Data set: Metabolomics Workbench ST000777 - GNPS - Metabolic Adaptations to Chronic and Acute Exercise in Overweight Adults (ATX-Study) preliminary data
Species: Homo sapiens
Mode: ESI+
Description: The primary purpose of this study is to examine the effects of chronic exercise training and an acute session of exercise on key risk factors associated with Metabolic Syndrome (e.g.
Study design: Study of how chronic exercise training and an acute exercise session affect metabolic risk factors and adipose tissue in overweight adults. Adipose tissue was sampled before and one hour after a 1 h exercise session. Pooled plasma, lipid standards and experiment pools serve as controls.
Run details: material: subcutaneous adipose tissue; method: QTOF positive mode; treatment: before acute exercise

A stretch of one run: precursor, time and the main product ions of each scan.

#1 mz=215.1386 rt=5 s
113.9511 [100], 154.9768 [93], 131.9603 [20], 154.9350 [10], 71.9403 [9], 174.0052 [8], 173.1299 [8], 131.0810 [7], 69.9630 [5], 71.9485 [5], 98.9797 [5], 89.0348 [5], 54.9366 [4], 174.0154 [3]

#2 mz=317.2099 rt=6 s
256.9626 [100], 317.2065 [64], 196.9279 [11], 196.9187 [9], 98.9744 [7], 256.1516 [7], 254.8939 [6], 212.8662 [4]

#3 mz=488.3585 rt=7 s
471.3359 [100], 359.2016 [40], 315.1826 [24], 277.2180 [22], 427.9920 [21], 121.0711 [15], 133.0820 [14], 177.1089 [13], 233.1877 [10], 165.0883 [4], 161.0761 [4]

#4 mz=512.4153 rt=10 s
512.4136 [100], 327.2026 [29], 495.3823 [13], 89.0593 [3], 133.0839 [2], 177.1136 [2], 271.1614 [2], 102.1344 [2]

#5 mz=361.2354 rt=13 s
240.9753 [100], 163.0661 [10], 98.9713 [10], 256.9301 [10], 301.0335 [9], 300.9133 [7], 256.9898 [4], 164.0748 [3], 282.9076 [3], 238.9179 [3], 154.9240 [2]

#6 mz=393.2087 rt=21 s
393.2096 [100], 294.8727 [19], 294.9308 [15], 212.9679 [15], 114.8925 [14], 112.8971 [9], 136.9403 [8], 292.8788 [4], 276.9029 [3], 310.9715 [3], 310.9538 [3], 294.9897 [2], 294.9755 [2], 218.9436 [2], 138.9404 [1], 229.0824 [1], 294.8934 [1], 310.9148 [1], 252.8631 [1], 186.9907 [1]

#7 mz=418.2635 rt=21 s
401.2367 [100], 418.2584 [35], 318.9158 [30], 319.9258 [28], 136.9435 [15], 220.9408 [14], 320.1142 [11], 177.1098 [11], 138.9397 [11], 320.1028 [8], 139.9158 [5], 136.9318 [5], 133.0837 [2]

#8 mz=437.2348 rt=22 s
114.8943 [100], 355.0046 [71], 354.9089 [48], 354.8764 [45], 354.9333 [44], 278.9043 [40], 338.9574 [39], 112.8961 [39], 136.9384 [39], 234.9130 [36], 376.8905 [28], 355.1130 [27], 191.0130 [26], 339.0844 [26], 280.8902 [24], 257.0448 [23], 255.0032 [23], 272.8199 [16], 256.9757 [15], 234.9065 [14], 220.9426 [14], 355.0306 [9]

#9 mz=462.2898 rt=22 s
462.2966 [100], 364.0616 [44], 445.2591 [42], 317.0596 [20], 364.1383 [16], 341.0195 [11], 320.0296 [10], 109.9167 [9], 133.0829 [7], 445.2887 [6], 264.0410 [5], 89.0674 [3]

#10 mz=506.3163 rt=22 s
489.2915 [100], 310.8484 [48], 308.8427 [38], 489.2712 [37], 446.0530 [31], 136.9395 [25], 342.0654 [21], 114.8912 [19], 404.0514 [17], 212.8637 [17], 326.1143 [16], 133.0829 [13], 408.1143 [12], 408.1357 [6], 348.0102 [5], 234.9162 [4], 131.0691 [3]

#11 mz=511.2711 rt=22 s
331.0712 [100], 249.0282 [40], 413.0974 [37], 347.1537 [21], 346.9296 [20], 429.0787 [19], 413.0491 [18], 330.9468 [16], 330.9586 [15], 347.0616 [14], 218.9403 [13], 166.9509 [13], 330.9820 [12], 413.0353 [11], 315.1199 [11], 429.0154 [9], 233.0573 [9], 413.0731 [9], 331.0239 [8], 315.0510 [8], 233.0681 [7], 428.9283 [6]

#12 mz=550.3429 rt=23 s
550.3402 [100], 533.2959 [74], 452.0738 [22], 114.8983 [20], 303.9510 [18], 533.3225 [18], 452.0963 [17], 452.1563 [17], 385.9371 [16], 320.0081 [14], 316.9152 [14], 112.8954 [14], 294.8818 [14], 218.9384 [12], 136.9375 [9], 133.0804 [9], 292.8845 [9], 89.0634 [7], 176.8770 [7], 138.9375 [6], 308.8389 [5], 292.8664 [5]

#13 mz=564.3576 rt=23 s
564.3591 [100], 136.9406 [51], 301.9490 [51], 466.7735 [40], 218.9431 [40], 300.9431 [36], 284.9760 [28], 505.1885 [28], 137.9420 [26], 398.9174 [25], 292.8687 [24], 481.9328 [23], 286.7920 [21], 547.3285 [19], 219.9420 [18], 316.9177 [18], 292.8845 [18], 465.9458 [17], 317.9293 [17], 399.0806 [17], 383.9516 [12], 481.9088 [9]

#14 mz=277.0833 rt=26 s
277.0850 [100], 157.0201 [7], 112.8958 [4], 98.9757 [1], 194.0435 [1]

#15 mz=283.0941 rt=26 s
283.0945 [100], 224.1197 [9], 223.0838 [7], 102.9694 [6], 227.0844 [2], 223.0960 [2]

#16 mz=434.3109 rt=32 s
434.3131 [100], 417.2188 [25], 59.0632 [9], 119.0862 [7], 120.0890 [5], 135.0800 [3], 389.1957 [3], 136.0818 [2], 376.2588 [2], 283.1475 [2], 297.1198 [1], 282.1360 [1], 107.0872 [1], 105.0671 [1], 119.0487 [1], 404.1100 [1], 108.0907 [1], 374.2399 [1]

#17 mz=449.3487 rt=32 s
449.3471 [100], 376.2557 [13], 74.0993 [12], 432.2194 [5], 358.2562 [2], 376.2805 [1]

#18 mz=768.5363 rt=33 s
376.2591 [100], 393.2863 [63], 768.5381 [18], 751.5122 [13]

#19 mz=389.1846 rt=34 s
389.1871 [100], 105.0713 [32], 106.0753 [28], 121.0628 [7], 77.0412 [3], 94.0741 [1]

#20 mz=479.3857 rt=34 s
479.3844 [100], 102.1282 [11], 103.1319 [4], 104.1369 [2], 377.2597 [2], 60.0922 [1], 60.0829 [1]

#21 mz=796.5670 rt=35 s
421.3159 [100], 410.1656 [73], 409.1612 [66], 376.2615 [38], 414.2064 [3], 382.2739 [2]

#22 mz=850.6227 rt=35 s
475.3645 [100], 376.2605 [16], 850.6320 [6], 790.4750 [4], 790.4503 [4], 616.1766 [3], 475.2244 [2], 415.2097 [2]

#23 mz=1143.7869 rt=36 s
393.2861 [100], 768.5345 [99], 376.2594 [63], 1143.7861 [31], 751.5088 [29]

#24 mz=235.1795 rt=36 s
86.0982 [100], 235.1812 [67], 58.0687 [18]

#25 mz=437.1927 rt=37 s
437.1897 [100], 377.2641 [34], 376.2576 [11]

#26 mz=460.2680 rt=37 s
460.2672 [100], 415.2180 [46], 119.0850 [32], 236.1787 [17], 135.0872 [12], 443.1995 [11], 415.1938 [10], 135.0780 [9], 235.1849 [6], 295.1101 [2]

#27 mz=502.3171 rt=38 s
442.0385 [100], 236.1886 [73], 88.0781 [61], 235.1761 [55], 373.1860 [46], 88.1117 [45], 81.0670 [21], 267.1674 [19], 241.1465 [18]

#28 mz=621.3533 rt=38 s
235.1808 [100], 86.0965 [4]

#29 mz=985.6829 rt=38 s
235.1808 [100], 610.4318 [73], 985.6827 [19]

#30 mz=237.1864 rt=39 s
237.1866 [100], 86.0977 [27], 87.1009 [23], 88.1054 [7], 58.0695 [2], 59.0731 [1]

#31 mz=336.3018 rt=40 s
235.1803 [100], 102.1291 [15], 86.0985 [11], 336.2996 [3]

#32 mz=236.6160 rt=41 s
86.0982 [100], 87.1014 [62], 58.0680 [8], 59.0713 [3]

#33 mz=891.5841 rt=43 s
235.1808 [100], 811.5621 [8], 469.3596 [7]

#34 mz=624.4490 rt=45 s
235.1801 [100], 624.4523 [30], 249.2009 [7], 86.0965 [5], 312.1646 [3], 437.1835 [3], 390.2917 [3], 518.2059 [2]

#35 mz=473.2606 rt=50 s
473.2667 [100], 59.0630 [15], 464.8182 [14], 408.7567 [9], 400.2210 [6], 133.0886 [2], 292.8558 [2]

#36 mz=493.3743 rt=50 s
493.3755 [100], 102.1287 [19], 433.1236 [5], 433.1655 [3], 433.1454 [2], 475.1094 [2], 60.0831 [2], 394.2601 [1], 393.2771 [1], 321.2381 [1], 308.1043 [1], 448.1069 [1], 258.1664 [1], 375.1271 [1], 364.1660 [1], 308.1259 [1], 100.1174 [1], 434.0935 [1], 434.1170 [1], 406.0972 [1], 476.2962 [1], 59.0608 [1]

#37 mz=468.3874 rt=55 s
468.3855 [100], 283.1721 [21], 184.0755 [15], 356.0850 [12], 451.3572 [11], 198.9619 [11], 408.1061 [6], 89.0652 [4], 221.1411 [3], 451.3820 [3], 133.0925 [2], 238.1236 [2], 242.9509 [2], 133.0814 [2], 433.2497 [1], 88.1157 [1], 83.0874 [1], 102.1300 [1], 100.1132 [1], 86.1009 [1]

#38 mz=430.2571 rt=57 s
430.2603 [100], 88.1137 [70], 413.2905 [17], 307.9791 [9], 88.0801 [7], 100.1159 [2]

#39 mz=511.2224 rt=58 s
511.2212 [100], 393.1514 [19], 433.1736 [18], 393.1361 [12], 119.0886 [8], 215.0492 [7], 433.2027 [4], 315.0977 [2], 275.0628 [2], 333.1281 [1]

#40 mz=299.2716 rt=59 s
281.2441 [100], 130.9363 [22], 187.0007 [22], 263.2369 [18], 135.1156 [16], 243.0592 [12], 245.2261 [11], 95.0923 [11], 151.1169 [10], 97.0998 [9], 91.0505 [8], 133.1014 [6], 161.1368 [6], 155.0671 [6], 109.1047 [5], 59.0657 [5], 57.0712 [5], 207.1841 [5], 96.9504 [4], 121.1040 [4], 81.0697 [4], 105.0676 [3]

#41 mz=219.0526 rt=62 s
98.9759 [100], 159.0336 [48], 189.1307 [41], 54.9869 [3]

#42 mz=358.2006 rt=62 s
341.0949 [100], 358.1992 [50], 313.1455 [31], 149.0206 [11], 227.0836 [9], 256.9691 [5], 341.0692 [3], 59.0641 [2]

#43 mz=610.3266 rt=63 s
610.3286 [100], 511.2321 [22], 511.2086 [15], 100.1168 [7], 235.1782 [7], 393.1242 [4], 393.1444 [4], 433.1820 [1]

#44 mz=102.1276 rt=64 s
102.1303 [100], 60.0477 [25], 60.0850 [20], 74.1023 [1], 58.0682 [1], 57.0733 [1]

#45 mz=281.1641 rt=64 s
151.0262 [100], 150.0275 [94], 149.0230 [70], 281.1646 [52], 245.2260 [14], 159.0352 [14], 121.0295 [11], 122.0354 [8], 205.0869 [8], 81.0708 [7], 65.0406 [6], 57.0819 [6], 207.0904 [4], 206.0870 [4], 100.9828 [4], 57.0744 [3], 98.9742 [3], 221.0551 [3], 175.1441 [2], 147.1176 [2]

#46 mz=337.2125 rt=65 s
59.0632 [100], 236.1824 [76], 235.1777 [17], 216.9820 [17], 86.1041 [14], 235.1902 [6]

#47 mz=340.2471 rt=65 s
340.2442 [100], 211.0964 [40], 213.1177 [14], 98.9788 [12], 220.0908 [5], 73.0275 [3], 57.0685 [2]

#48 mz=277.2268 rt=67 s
277.2289 [100], 86.0971 [32], 98.9751 [13], 157.0194 [8], 217.0317 [6]

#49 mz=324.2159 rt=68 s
279.1568 [100], 149.0249 [76], 205.0860 [31], 237.1870 [24], 236.1833 [22], 223.1376 [13], 88.1171 [11], 102.1286 [9], 223.1102 [9], 201.0504 [4]

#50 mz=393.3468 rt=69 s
376.2586 [100], 393.3458 [19], 302.1880 [5], 293.1832 [4]

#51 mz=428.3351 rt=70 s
271.1544 [100], 383.2781 [61], 299.1532 [32], 102.1325 [30], 88.1155 [22], 209.1133 [18], 121.0681 [17], 57.0724 [16], 100.1160 [14], 316.1904 [11], 133.0836 [11], 102.0955 [9], 165.0854 [8], 89.0660 [3]

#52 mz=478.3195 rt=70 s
478.3155 [100], 337.2758 [27], 317.1242 [10], 331.1431 [6]

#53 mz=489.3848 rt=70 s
472.3355 [100], 360.2061 [37], 359.2042 [25], 278.2217 [14], 234.1935 [12], 133.0841 [10], 472.3622 [8], 165.0889 [8], 277.2129 [7], 121.0639 [6], 233.1881 [6], 428.2968 [5], 89.0619 [4], 166.0938 [4], 122.0695 [3], 178.1160 [3], 321.2349 [3], 315.1738 [3], 191.1056 [2], 271.1484 [2]

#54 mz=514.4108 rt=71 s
514.4085 [100], 88.1135 [52], 235.1826 [28], 236.1779 [15], 119.0849 [14], 83.0885 [14], 100.1106 [12], 100.1200 [6], 497.3439 [4]

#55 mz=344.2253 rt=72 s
327.0774 [100], 327.0086 [79], 344.2216 [40], 250.9998 [37], 174.9919 [26], 98.9853 [21], 327.2036 [19], 135.0383 [9], 215.0251 [7], 152.0609 [6], 233.0315 [5], 168.0594 [4], 89.0568 [3]

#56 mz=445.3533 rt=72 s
428.3086 [100], 316.1831 [33], 315.1716 [14], 233.1871 [8], 210.1180 [8], 445.3586 [7], 89.0629 [6], 165.0914 [6], 121.0648 [5], 278.2200 [5], 280.9742 [4], 209.1168 [3], 122.0693 [3], 315.1917 [3], 133.0856 [3], 228.1279 [3], 427.3017 [2], 166.0965 [2], 133.0968 [2]

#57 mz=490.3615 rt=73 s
490.3571 [100], 473.3411 [30], 361.2116 [15], 473.1464 [7], 209.1135 [5], 361.1951 [5], 133.0833 [3], 210.1219 [1], 89.0608 [1]

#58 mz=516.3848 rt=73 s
471.3297 [100], 277.2271 [40], 359.2094 [30], 498.2465 [21], 233.1856 [14], 165.0898 [12], 327.2789 [8], 327.2968 [8], 221.1210 [7], 88.1150 [6], 209.1186 [3], 177.1108 [3], 57.0730 [3]

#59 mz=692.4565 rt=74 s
692.4536 [100], 632.1677 [78], 632.1895 [30], 277.2063 [15], 631.2073 [3], 573.1783 [3]

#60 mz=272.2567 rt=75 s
272.2570 [100], 212.2371 [28], 230.2451 [20], 255.2238 [8], 98.9813 [7], 255.2344 [4], 87.0481 [3], 255.1990 [3]

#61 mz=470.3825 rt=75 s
470.3833 [100], 88.1193 [11], 88.1126 [8], 102.1268 [1]

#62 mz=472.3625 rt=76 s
315.1822 [100], 427.3013 [35], 165.0950 [24], 121.0648 [14], 472.3675 [14]

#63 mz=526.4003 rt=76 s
526.3972 [100], 227.2009 [65], 509.3669 [23], 385.2708 [9], 133.0864 [3], 509.3461 [3]
